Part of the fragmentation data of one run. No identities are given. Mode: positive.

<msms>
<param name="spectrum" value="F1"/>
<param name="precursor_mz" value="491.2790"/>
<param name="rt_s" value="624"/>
<mz>451.1109 444.3210 410.1312 409.1374 371.1544 358.2520 301.0951 262.1343 253.0448 194.8671</mz>
<int>100 70 60 97 58 70 67 61 67 61</int>
</msms>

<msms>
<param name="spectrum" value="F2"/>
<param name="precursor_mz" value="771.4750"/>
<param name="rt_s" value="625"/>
<mz>771.4836 726.2038 616.4088 608.9254 599.2776 533.2062 519.2102 456.3006 416.3950 318.1926</mz>
<int>100 1 1 1 1 1 1 1 1 1</int>
</msms>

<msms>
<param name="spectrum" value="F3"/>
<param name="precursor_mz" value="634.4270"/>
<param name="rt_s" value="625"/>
<mz>634.4339 585.8383 435.8979 291.2241 273.1804 270.1196 177.1116 165.0909 133.0896 131.0718</mz>
<int>100 36 39 34 39 32 34 59 67 41</int>
</msms>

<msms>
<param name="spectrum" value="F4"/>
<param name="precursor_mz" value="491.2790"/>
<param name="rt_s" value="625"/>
<mz>477.2060 475.9705 473.3220 433.2964 417.3148 409.1374 321.2267 264.7249 162.1014 110.0727</mz>
<int>39 100 38 26 40 57 26 38 26 36</int>
</msms>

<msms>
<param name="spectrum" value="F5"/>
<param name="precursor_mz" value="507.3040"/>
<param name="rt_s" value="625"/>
<mz>441.8569 437.2346 428.7601 258.1947 250.0616 226.1480 149.0235 130.0388 125.0015 124.0797</mz>
<int>77 100 100 63 65 100 69 82 95 68</int>
</msms>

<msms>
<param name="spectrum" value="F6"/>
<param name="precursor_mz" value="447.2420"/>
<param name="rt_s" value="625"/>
<mz>381.2552 366.1799 348.2233 331.1582 249.0615 234.0603 169.0949 147.0769 139.0816 131.0958</mz>
<int>40 100 35 36 35 46 43 45 60 61</int>
</msms>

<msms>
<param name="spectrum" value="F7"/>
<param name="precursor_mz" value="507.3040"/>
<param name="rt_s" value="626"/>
<mz>467.2600 467.2003 446.3921 426.1549 385.1362 307.0681 200.9034 158.9138 112.1160 103.0788</mz>
<int>62 62 64 100 62 78 82 65 76 87</int>
</msms>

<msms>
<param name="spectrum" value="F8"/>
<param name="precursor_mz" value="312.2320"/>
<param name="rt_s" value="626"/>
<mz>296.1697 296.1585 294.2242 253.1039 225.0737 211.0603 205.0909 199.1463 134.1200 107.0854</mz>
<int>29 36 100 31 34 52 37 34 49 30</int>
</msms>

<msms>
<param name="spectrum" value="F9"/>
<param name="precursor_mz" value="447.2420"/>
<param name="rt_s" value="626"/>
<mz>432.1697 430.2962 367.2128 367.1988 331.2008 296.1618 276.1235 264.1545 135.0830 89.0728</mz>
<int>63 100 43 46 58 52 46 52 59 37</int>
</msms>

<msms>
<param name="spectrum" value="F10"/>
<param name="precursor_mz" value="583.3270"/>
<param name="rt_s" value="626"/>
<mz>565.3067 553.8484 483.7137 467.2950 441.2813 378.9131 237.0916 233.2218 163.0778 130.0449</mz>
<int>100 73 70 89 68 78 68 73 81 70</int>
</msms>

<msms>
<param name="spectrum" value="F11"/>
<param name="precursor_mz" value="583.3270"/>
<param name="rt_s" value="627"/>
<mz>543.2377 541.4230 497.3149 474.2885 417.3079 353.2582 300.0670 212.1023 207.0724 101.0738</mz>
<int>88 46 47 50 51 41 43 99 53 100</int>
</msms>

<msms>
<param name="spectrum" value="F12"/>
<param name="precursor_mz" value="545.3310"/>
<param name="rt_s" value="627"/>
<mz>545.3369 527.3962 505.2993 505.2779 462.1657 447.2065 444.8102 425.2219 410.7602 300.1794</mz>
<int>100 18 17 40 18 33 22 28 31 18</int>
</msms>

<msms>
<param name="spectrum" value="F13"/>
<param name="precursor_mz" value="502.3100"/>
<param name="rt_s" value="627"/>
<mz>461.2207 443.3262 420.1794 380.1706 379.1520 353.1964 305.0144 174.9939 100.1149 100.1098</mz>
<int>32 32 41 38 51 24 25 25 100 55</int>
</msms>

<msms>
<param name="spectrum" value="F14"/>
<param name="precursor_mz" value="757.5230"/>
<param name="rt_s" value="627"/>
<mz>757.5270 741.4445 703.0756 694.4351 532.3354 425.2137 395.1824 334.2450 101.0654 101.0579</mz>
<int>33 12 15 19 12 14 19 17 54 100</int>
</msms>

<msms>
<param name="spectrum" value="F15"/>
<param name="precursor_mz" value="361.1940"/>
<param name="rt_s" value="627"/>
<mz>321.2286 197.0941 185.0822 166.9616 139.0148 139.0014 129.0189 111.0086 111.0037 85.0697</mz>
<int>7 7 6 4 9 11 100 28 10 4</int>
</msms>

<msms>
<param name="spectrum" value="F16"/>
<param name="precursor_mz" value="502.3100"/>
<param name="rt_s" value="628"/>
<mz>502.3033 484.7674 379.1772 379.1548 317.0939 198.2291 155.0922 101.1207 100.1140 83.0918</mz>
<int>28 15 31 52 18 17 29 15 100 21</int>
</msms>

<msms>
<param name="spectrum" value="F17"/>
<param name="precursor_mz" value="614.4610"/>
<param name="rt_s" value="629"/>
<mz>597.4541 528.8476 314.8591 177.1248 177.1080 133.0842 113.1341 103.0390 89.0589 73.0648</mz>
<int>20 15 14 46 27 100 18 34 55 39</int>
</msms>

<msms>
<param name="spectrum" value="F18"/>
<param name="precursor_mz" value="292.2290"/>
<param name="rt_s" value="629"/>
<mz>261.1254 248.1389 222.1286 163.1144 151.1151 149.1227 136.0766 126.0930 99.0435 91.0549</mz>
<int>45 60 60 61 43 55 47 47 43 100</int>
</msms>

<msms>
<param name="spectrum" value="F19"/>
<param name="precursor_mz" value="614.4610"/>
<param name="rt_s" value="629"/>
<mz>549.7862 547.2302 415.2529 257.2500 227.2385 195.1261 133.0861 112.1102 89.0591 71.0844</mz>
<int>11 15 25 11 13 10 100 11 54 14</int>
</msms>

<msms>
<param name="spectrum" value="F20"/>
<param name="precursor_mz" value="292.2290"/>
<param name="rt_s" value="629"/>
<mz>236.2072 180.1384 151.1088 145.0979 141.0923 135.1149 135.0911 133.0984 119.0879 95.0476</mz>
<int>40 68 60 39 35 34 56 34 49 100</int>
</msms>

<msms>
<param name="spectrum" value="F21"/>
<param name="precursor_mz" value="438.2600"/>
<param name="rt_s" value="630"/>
<mz>421.8192 392.3279 346.0154 268.0792 239.1618 217.1662 145.0738 133.0845 89.0627 85.1041</mz>
<int>53 52 58 47 53 47 67 80 100 58</int>
</msms>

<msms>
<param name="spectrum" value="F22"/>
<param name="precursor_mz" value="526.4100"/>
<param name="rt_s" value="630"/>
<mz>485.7880 446.3164 403.8460 396.1357 283.1721 177.1177 133.0883 113.1320 89.0601 71.0865</mz>
<int>11 17 11 11 18 20 100 11 18 11</int>
</msms>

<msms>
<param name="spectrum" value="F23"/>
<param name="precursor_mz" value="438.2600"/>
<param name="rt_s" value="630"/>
<mz>396.3141 377.2849 332.2154 271.2140 266.8209 229.1575 177.1120 133.0868 133.0802 89.0585</mz>
<int>31 25 56 25 49 47 23 100 46 40</int>
</msms>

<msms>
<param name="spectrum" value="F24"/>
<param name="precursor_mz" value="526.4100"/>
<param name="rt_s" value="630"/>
<mz>468.3409 454.7882 446.3013 405.6988 177.1166 174.0295 135.1182 133.0865 107.0929 89.0602</mz>
<int>11 26 11 13 28 12 11 100 14 43</int>
</msms>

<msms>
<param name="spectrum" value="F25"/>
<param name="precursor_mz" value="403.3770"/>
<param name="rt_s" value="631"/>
<mz>322.3361 321.3286</mz>
<int>21 100</int>
</msms>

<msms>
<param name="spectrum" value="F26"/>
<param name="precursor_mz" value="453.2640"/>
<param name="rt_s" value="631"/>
<mz>453.2669 430.2323 416.2757 413.2550 394.2587 392.1940 391.6543 371.1778 258.9267 255.1912</mz>
<int>80 70 65 62 68 75 96 100 73 81</int>
</msms>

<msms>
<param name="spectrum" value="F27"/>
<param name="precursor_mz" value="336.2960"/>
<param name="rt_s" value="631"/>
<mz>123.1174 121.1018 109.1052 97.1003 95.0901 95.0849 91.0544 83.0839 81.0694 67.0576</mz>
<int>48 40 44 41 82 100 35 32 39 27</int>
</msms>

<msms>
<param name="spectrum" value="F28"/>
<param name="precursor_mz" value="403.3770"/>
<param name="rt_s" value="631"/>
<mz>385.2159 366.4165 361.2465 358.1091 343.1791 322.3383 322.3257 321.3507 321.3276 163.0759</mz>
<int>7 4 3 5 3 9 14 6 100 3</int>
</msms>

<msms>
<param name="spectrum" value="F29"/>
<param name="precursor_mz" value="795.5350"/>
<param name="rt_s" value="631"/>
<mz>795.5458 781.3383 777.4929 752.3755 684.4518 675.4641 670.0413 647.1108 620.8900 614.1322</mz>
<int>100 1 1 1 2 1 2 1 1 1</int>
</msms>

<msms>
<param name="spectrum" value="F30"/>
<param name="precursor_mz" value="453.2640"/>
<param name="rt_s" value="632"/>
<mz>424.9313 413.1978 385.1774 379.3706 372.2786 372.1650 371.1626 364.3674 322.2557 221.1139</mz>
<int>45 70 39 92 41 46 77 100 42 52</int>
</msms>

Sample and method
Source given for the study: cover crops
Study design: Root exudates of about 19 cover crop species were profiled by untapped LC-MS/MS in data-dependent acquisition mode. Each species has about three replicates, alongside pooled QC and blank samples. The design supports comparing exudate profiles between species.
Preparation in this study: Root exudates analyzed by UPLC coupled to Xevo G2-XS Q-TOF mass spectrometer in fast DDA mode.
Material: root exudate
Study: CoverCrop RootExudates LCMS/MS DDA
Repository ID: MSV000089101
